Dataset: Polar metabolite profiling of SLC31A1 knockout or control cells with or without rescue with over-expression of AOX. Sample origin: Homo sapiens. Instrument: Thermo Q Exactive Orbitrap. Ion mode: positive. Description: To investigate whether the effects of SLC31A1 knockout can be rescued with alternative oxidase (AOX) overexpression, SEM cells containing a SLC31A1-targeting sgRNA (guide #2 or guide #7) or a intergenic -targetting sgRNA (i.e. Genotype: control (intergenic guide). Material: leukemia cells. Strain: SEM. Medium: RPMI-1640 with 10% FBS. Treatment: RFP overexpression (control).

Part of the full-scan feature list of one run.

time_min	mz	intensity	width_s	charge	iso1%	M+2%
11.47	207.109	4.9e4	15	-	-	-
11.47	125.038	3.2e4	15	-	-	-
11.47	349.016	2.9e4	11	-	-	-
11.47	487.028	2.9e4	8	-	-	-
11.47	592.171	2.8e4	14	-	-	-
11.47	214.180	2.6e4	11	-	-	-
11.50	388.048	5.3e4	23	-	-	-
11.50	199.108	4.6e4	71	-	-	-
11.50	475.107	3.3e4	78	-	-	-
11.52	428.082	1.1e5	34	-	-	-
11.52	211.019	8.0e4	21	-	-	-
11.52	445.096	6.6e4	86	-	-	-
11.52	618.319	6.3e4	40	-	-	-
11.52	444.378	3.6e4	109	-	-	-
11.52	823.592	3.2e4	15	-	-	-
11.55	203.150	2.5e5	17	-	-	-
11.55	376.086	1.3e5	21	1	22	-
11.55	359.059	1.2e5	21	-	-	-
11.55	706.078	9.3e4	43	-	-	-
11.55	590.088	8.4e4	14	-	-	-
11.55	117.114	8.3e4	23	-	-	-
11.55	180.087	7.9e4	67	-	-	-
11.55	618.194	7.2e4	35	-	-	-
11.55	603.140	5.4e4	21	-	-	-
11.55	404.117	4.2e4	14	-	-	-
11.55	572.144	3.8e4	63	-	-	-
11.55	427.085	3.6e4	28	-	-	-
11.55	721.502	3.0e4	17	-	-	-
11.55	549.109	2.7e4	14	-	-	-
11.57	490.140	9.9e4	37	-	-	-
11.57	495.095	7.7e4	18	-	-	-
11.57	167.107	2.6e4	11	-	-	-
11.60	613.155	1.9e5	15	1	28	-
11.60	454.096	1.2e5	12	-	-	-
11.60	449.089	1.1e5	58	-	-	-
11.60	475.083	6.6e4	35	-	-	-
11.60	641.145	4.4e4	11	-	-	-
11.60	341.058	3.9e4	12	-	-	-
11.60	344.058	2.9e4	11	-	-	-
11.63	409.096	2.3e5	55	1	15	-
